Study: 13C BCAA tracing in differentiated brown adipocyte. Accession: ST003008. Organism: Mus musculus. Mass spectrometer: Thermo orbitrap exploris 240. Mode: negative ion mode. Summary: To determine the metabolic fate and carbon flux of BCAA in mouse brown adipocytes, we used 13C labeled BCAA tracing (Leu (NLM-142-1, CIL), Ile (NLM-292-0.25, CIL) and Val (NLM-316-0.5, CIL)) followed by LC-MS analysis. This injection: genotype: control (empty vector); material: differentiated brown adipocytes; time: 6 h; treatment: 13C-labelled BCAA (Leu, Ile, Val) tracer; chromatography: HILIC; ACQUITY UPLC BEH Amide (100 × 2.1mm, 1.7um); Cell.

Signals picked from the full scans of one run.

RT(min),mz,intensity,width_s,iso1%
1.18,287.995,2.0e5,45,-
1.18,226.882,1.4e5,6,-
1.18,130.014,1.1e5,39,-
1.18,133.051,8.4e4,5,-
1.18,114.935,8.3e4,15,-
1.18,372.166,7.3e4,10,-
1.20,163.896,7.9e5,6,-
1.20,119.976,7.7e5,20,-
1.20,165.894,7.7e5,6,-
1.20,249.113,7.3e5,19,17
1.20,483.135,7.0e5,9,-
1.20,202.068,6.3e5,10,-
1.20,202.090,4.5e5,18,-
1.20,188.960,3.9e5,3,-
1.20,375.100,3.7e5,6,-
1.20,143.913,2.2e5,7,-
1.20,293.125,1.9e5,10,-
1.20,269.080,1.5e5,9,-
1.20,180.842,1.5e5,5,-
1.20,290.860,1.5e5,6,-
1.20,202.103,1.4e5,13,-
1.20,193.072,1.4e5,9,-
1.20,425.059,1.4e5,10,-
1.20,224.884,1.3e5,4,-
1.20,141.915,1.2e5,7,-
1.20,273.955,1.0e5,7,-
1.20,360.904,9.5e4,17,-
1.21,373.102,4.4e5,4,-
1.21,485.132,4.2e5,10,38
1.21,221.155,2.0e5,9,-
1.21,278.057,1.9e5,5,-
1.21,178.844,1.9e5,6,-
1.21,248.874,1.1e5,4,-
1.21,294.855,1.1e5,7,-
1.21,149.025,9.1e4,10,-
1.23,296.099,2.1e5,8,-
1.23,370.987,1.7e5,4,-
1.23,311.145,1.5e5,6,-
1.23,99.009,1.5e5,11,-
1.23,150.023,1.3e5,7,-
1.23,202.110,1.1e5,8,-
1.23,309.171,1.1e5,10,-
1.23,505.117,1.0e5,6,-
1.24,202.051,2.8e5,17,-
1.24,120.053,2.6e5,5,-
1.24,484.138,2.1e5,8,-
1.24,135.063,2.1e5,3,-
1.24,135.091,1.8e5,12,-
1.24,202.106,1.8e5,10,-
1.24,164.044,1.2e5,12,-
1.24,134.895,1.1e5,9,-
1.24,372.984,1.1e5,3,-
1.24,263.129,8.3e4,9,-
1.24,120.046,7.0e4,11,-
1.26,118.050,3.3e5,17,-
1.26,364.987,1.6e5,12,-
1.26,306.156,1.6e5,12,-
1.26,185.118,1.5e5,24,-
1.26,348.020,1.4e5,12,-
1.26,204.924,1.4e5,31,-
1.26,558.958,8.3e4,7,-
1.26,487.129,7.4e4,6,-
1.27,203.086,6.8e5,52,-
1.27,236.105,2.6e5,9,-
1.27,244.025,1.9e5,8,-
1.27,229.145,1.5e5,7,-
1.27,417.159,1.2e5,5,-
1.27,295.991,7.7e4,6,-
1.29,329.153,4.8e5,10,18
1.29,429.259,3.4e5,8,-
1.29,368.202,2.0e5,9,-
1.29,293.994,1.8e5,5,-
1.29,101.036,1.8e5,10,-
1.29,211.059,1.4e5,10,-
1.29,414.240,1.2e5,4,-
1.29,323.002,1.1e5,11,-
1.29,91.040,7.7e4,11,-
1.29,505.082,7.7e4,9,-
1.29,94.925,7.0e4,25,-
1.30,287.121,3.0e5,10,-
1.30,268.096,2.0e5,7,-
1.30,202.057,1.8e5,11,-
1.30,129.053,1.7e5,8,-
1.30,157.051,1.2e5,6,-
1.32,278.122,7.3e5,12,-
1.32,295.115,3.1e5,10,-
1.32,121.031,1.9e5,6,-
1.32,201.906,1.5e5,82,-
1.32,273.111,1.4e5,10,-
1.32,130.957,8.9e4,21,-
1.32,240.119,7.7e4,5,-
1.32,273.105,7.6e4,8,-
1.32,96.960,7.5e4,10,-
1.33,164.002,6.7e5,10,-
1.33,193.034,4.6e5,10,-
1.33,131.062,4.6e5,13,-
1.33,243.899,2.5e5,20,-
1.33,252.101,2.0e5,9,-
1.33,164.057,1.8e5,7,-
1.33,283.113,1.5e5,6,-
1.33,172.958,1.3e5,13,-
1.33,167.837,7.5e4,17,-
1.34,122.979,2.0e5,11,-
1.34,292.140,1.9e5,13,-
1.34,233.053,1.6e5,12,-
1.34,321.005,1.6e5,9,-
1.34,195.032,1.3e5,9,-
1.34,227.998,1.1e5,6,-
1.34,159.066,1.0e5,11,-
1.34,279.109,9.7e4,6,-
1.34,134.092,9.7e4,11,-
1.34,120.046,9.0e4,22,-
1.34,255.064,8.0e4,5,-
1.34,183.066,7.4e4,7,-
1.34,431.994,7.0e4,11,-
1.36,135.081,8.2e5,7,-
1.36,299.145,5.6e5,8,-
1.36,79.957,3.5e5,19,-
1.36,202.067,3.5e5,4,-
1.36,135.082,3.1e5,6,-
1.36,202.092,2.3e5,6,-
1.36,158.939,2.3e5,45,-
1.36,135.087,1.9e5,10,-
1.36,282.083,1.8e5,8,-
1.36,361.244,1.7e5,9,-
1.36,201.113,1.2e5,14,-
1.36,227.202,1.0e5,12,-
1.36,281.041,9.8e4,11,-
1.36,417.872,9.0e4,30,-
1.36,118.993,8.8e4,34,-
1.36,202.112,7.9e4,17,-
1.37,160.974,2.7e5,16,-
1.37,231.064,2.7e5,11,-
1.37,123.975,2.4e5,35,-
1.37,113.991,2.4e5,9,-
1.37,309.115,1.9e5,10,-
1.37,294.096,1.1e5,13,-
1.37,267.129,9.8e4,10,-
1.37,247.918,9.1e4,36,-
1.37,207.051,8.6e4,9,-
1.37,116.080,8.4e4,15,-
1.37,284.268,7.4e4,15,-
1.39,297.129,5.4e5,5,-
1.39,201.035,2.7e5,10,-
1.39,282.110,2.1e5,9,-
1.39,236.028,2.1e5,11,-
1.39,124.984,2.0e5,42,-
1.39,163.007,1.8e5,14,-
1.39,145.051,1.4e5,9,-
1.39,279.145,1.2e5,8,-
1.39,233.067,1.0e5,10,-
1.40,199.038,8.3e5,10,-
1.40,197.022,5.5e5,9,-
1.40,158.977,4.1e5,14,-
1.42,161.046,6.6e5,10,-
1.42,284.126,2.1e5,9,-
1.42,235.974,1.1e5,14,-
1.43,221.067,5.8e5,9,-
1.43,71.014,2.8e5,11,-
1.43,179.038,1.9e5,20,-
1.43,251.114,1.9e5,10,-
1.43,325.126,9.1e4,14,-
1.43,197.080,8.3e4,6,-
1.43,130.014,8.1e4,16,-
1.45,202.061,7.6e5,17,-
1.45,163.061,5.2e5,10,-
1.45,353.048,4.4e5,13,24
1.45,224.041,2.7e5,9,-
1.45,225.964,2.1e5,39,-
1.45,244.897,1.5e5,31,-
1.45,199.019,1.4e5,10,-
1.45,357.014,1.1e5,8,-
1.45,135.921,9.8e4,16,-
1.45,222.901,7.6e4,9,-
1.45,419.301,7.3e4,7,-
1.45,413.181,7.0e4,6,-
1.46,89.024,1.0e6,18,-
1.46,353.020,7.9e5,10,15
1.46,351.004,7.1e5,9,19
1.46,205.035,3.9e5,13,-
1.46,203.971,3.3e5,14,-
1.46,354.998,1.0e5,8,-
1.46,365.001,9.6e4,4,-
1.46,277.014,7.0e4,10,-
1.48,209.013,1.5e5,8,-
1.48,393.882,1.2e5,24,-
1.48,363.004,1.0e5,4,-
1.48,394.923,8.9e4,15,-
1.48,308.905,8.4e4,11,-
1.48,413.980,7.6e4,13,-
1.48,334.998,7.4e4,7,-
1.49,331.998,1.0e6,17,-
1.49,106.078,8.7e5,14,-
1.49,190.954,6.2e5,8,-
1.49,91.059,5.8e5,31,-
1.49,268.941,2.9e5,29,-
1.49,178.016,1.4e5,16,-
1.49,122.000,1.1e5,16,-
1.49,186.046,9.3e4,19,-
1.49,117.045,7.4e4,18,-
1.49,350.890,7.4e4,24,-
1.49,93.009,7.1e4,10,-
1.50,190.943,7.7e5,11,-
1.50,129.056,6.0e5,5,-
1.50,308.994,3.4e5,11,-
1.50,179.056,2.4e5,9,-
1.50,263.103,1.9e5,21,-
1.50,253.040,1.2e5,37,-
1.50,158.061,7.2e4,11,-
1.52,188.946,1.1e6,8,-
1.52,163.040,2.7e5,8,-
1.52,172.106,9.0e4,10,-
1.52,360.903,8.8e4,21,-
1.53,151.007,9.1e5,9,-
1.53,310.991,2.5e5,9,-
1.53,209.067,1.5e5,12,-
1.53,188.934,1.4e5,13,-
1.53,235.985,1.1e5,7,-
1.53,416.022,1.1e5,25,-
1.53,276.930,1.0e5,16,-
1.53,134.895,1.0e5,35,-
1.53,97.004,9.0e4,14,-
1.53,144.958,8.8e4,13,-
1.53,284.915,8.7e4,10,-
1.53,326.981,8.2e4,19,-
1.55,164.021,3.2e5,116,-
1.55,118.050,3.1e5,7,-
1.55,616.828,1.6e5,14,-
1.55,338.910,9.9e4,22,-
1.55,120.068,8.1e4,21,-
1.56,190.943,7.1e5,10,-
1.56,333.995,6.0e5,19,-
1.56,121.063,3.0e5,31,-
1.56,334.917,2.8e5,19,-
1.56,379.914,2.7e5,13,-
1.56,336.914,2.1e5,19,-
1.56,202.064,1.9e5,13,-
1.56,112.004,1.8e5,24,-
1.56,180.934,1.1e5,31,-
1.56,120.065,1.0e5,18,-
1.56,439.057,1.0e5,6,-
1.56,438.896,9.8e4,8,-
1.56,418.120,8.7e4,13,-
1.56,118.015,8.6e4,19,-
1.56,281.249,8.4e4,4,-
1.56,543.939,7.8e4,13,-
1.56,121.031,7.2e4,13,-
1.58,190.954,9.8e5,13,7
1.58,326.987,3.7e5,19,-
1.58,190.941,2.7e5,10,-
1.58,113.991,2.4e5,7,-
1.58,273.955,1.9e5,15,-
1.58,426.061,1.5e5,10,-
1.58,149.045,1.3e5,17,-
1.58,422.857,1.1e5,15,-
1.58,117.046,8.2e4,17,-
1.58,247.914,7.4e4,17,-
1.58,135.971,7.4e4,20,-
1.59,288.157,4.5e5,17,-
1.59,292.931,3.6e5,30,-
1.59,405.890,2.5e5,17,-
1.59,80.965,1.7e5,12,-
1.59,166.062,1.2e5,6,-
1.59,365.996,1.1e5,8,-
1.59,286.951,8.5e4,18,-
1.59,489.864,7.6e4,16,-
1.61,416.866,3.7e5,17,-
1.61,420.860,2.9e5,16,-
1.61,377.908,2.0e5,33,-
1.61,202.095,1.9e5,5,-
1.61,84.009,1.7e5,14,-
1.61,274.949,1.7e5,25,-
1.61,305.012,1.2e5,22,-
1.61,120.066,1.2e5,10,-
1.61,296.994,1.1e5,16,-
1.61,341.010,1.1e5,9,-
1.61,246.959,1.1e5,23,-
1.61,263.135,9.8e4,10,-
1.61,333.001,9.8e4,20,-
1.61,352.927,7.8e4,11,-
1.61,338.985,7.8e4,7,-
1.62,190.955,9.0e5,6,-
1.62,188.959,8.4e5,12,-
1.62,203.074,6.9e5,10,-
1.62,202.087,6.7e5,13,-
1.62,188.960,4.7e5,7,-
1.62,116.044,4.7e5,31,-
1.62,203.087,4.6e5,25,-
1.62,203.088,4.3e5,5,-
1.62,202.090,2.9e5,8,-
1.62,223.927,2.4e5,31,-
1.62,382.010,1.4e5,18,-
1.62,346.224,1.2e5,14,-
1.62,363.999,1.2e5,10,-
1.62,460.848,1.1e5,13,-
1.62,612.833,1.0e5,15,-
1.62,327.005,9.3e4,14,-
1.62,249.911,8.3e4,13,-
1.62,404.895,7.8e4,12,-
1.64,188.957,1.0e6,14,-
1.64,285.182,5.2e5,11,15
1.64,415.120,5.0e5,13,34
1.64,418.863,4.6e5,17,-
1.64,192.953,4.1e5,13,-
1.64,366.015,3.1e5,11,-
1.64,294.978,1.5e5,12,-
1.64,349.968,1.3e5,14,-
1.64,358.907,1.3e5,16,-
1.64,364.983,1.2e5,15,-
1.64,353.918,1.2e5,19,-
1.64,202.106,1.0e5,15,-
1.64,87.045,9.4e4,11,-
1.64,195.026,8.0e4,9,-
1.64,158.061,7.9e4,15,-
1.64,118.005,7.0e4,14,-
1.65,382.904,1.0e6,14,19
1.65,116.929,8.5e5,18,-
1.65,145.965,6.5e5,18,-
1.65,321.989,3.8e5,9,-
1.65,381.911,3.8e5,13,16
1.65,261.138,2.5e5,12,-
1.65,323.986,2.4e5,10,27
1.65,193.026,2.0e5,26,-
1.65,316.962,1.4e5,7,-
1.65,335.992,1.2e5,17,-
1.65,168.999,1.1e5,16,-
1.65,630.805,9.0e4,12,-
1.65,149.959,8.8e4,17,-
1.65,289.160,7.8e4,5,-
1.65,167.837,7.3e4,7,-
1.67,188.947,1.1e6,7,-
1.67,190.944,7.6e5,6,-
1.67,120.054,6.6e5,5,-
1.67,403.893,5.4e5,16,-
1.67,255.975,3.9e5,9,-
1.67,291.900,2.6e5,19,-
1.67,368.012,2.1e5,10,-
1.67,347.971,1.8e5,18,-
1.67,370.993,1.4e5,12,-
1.67,325.007,1.2e5,6,-
1.67,168.007,7.6e4,6,-
1.68,120.060,4.8e5,10,-
1.68,202.089,3.7e5,5,-
1.68,190.958,3.7e5,7,-
1.68,120.061,2.7e5,8,-
1.68,188.941,2.4e5,6,-
1.68,277.924,2.2e5,19,-
1.68,120.062,2.2e5,9,-
1.68,323.010,1.7e5,7,-
1.68,188.964,1.5e5,6,-
1.68,289.980,1.1e5,17,-
1.68,291.978,9.5e4,18,-
1.68,384.007,8.2e4,17,-
1.68,379.994,8.0e4,16,-
1.68,340.952,7.6e4,9,-
1.69,351.999,3.8e5,9,20
1.69,406.883,3.5e5,18,-
1.69,202.051,2.5e5,13,-
1.69,113.991,1.9e5,11,-
1.69,614.831,1.8e5,17,-
1.69,188.938,1.7e5,14,-
1.69,149.046,1.5e5,7,-
1.69,298.105,1.4e5,9,-
1.69,190.935,1.2e5,6,-
1.69,169.027,1.1e5,8,-
1.69,221.067,1.1e5,8,-
1.69,485.870,1.1e5,19,-
1.69,296.976,9.9e4,14,-
1.69,190.964,9.4e4,5,-
1.69,188.931,8.6e4,5,-
1.69,416.022,7.0e4,12,-
1.71,87.009,7.7e5,18,-
1.71,131.035,2.5e5,9,-
1.71,225.037,1.5e5,9,-
1.71,336.989,1.1e5,24,-
1.71,419.867,8.8e4,14,-
1.71,356.010,8.7e4,6,-
1.71,356.171,7.4e4,5,-
1.71,248.080,7.3e4,3,-
1.72,111.020,4.0e5,7,-
1.72,286.929,2.1e5,23,-
1.72,198.017,1.3e5,10,-
1.72,352.957,8.3e4,12,-
1.74,165.056,5.2e5,4,-
1.74,288.926,1.5e5,12,-
1.74,137.987,1.4e5,9,-
1.74,167.997,8.4e4,5,-
1.74,486.041,7.3e4,4,-
1.75,193.072,5.8e5,8,-
1.75,175.018,4.3e5,26,-
1.75,257.078,1.1e5,8,-
1.77,101.061,2.4e5,17,-
1.77,109.041,1.2e5,19,-
1.79,179.056,2.3e5,26,-
1.83,91.059,9.6e5,11,-
1.83,113.024,7.0e5,7,-
1.83,149.061,9.8e4,11,-
1.85,122.978,2.7e5,6,-
1.85,211.036,1.1e5,15,-
1.85,306.156,1.0e5,11,-
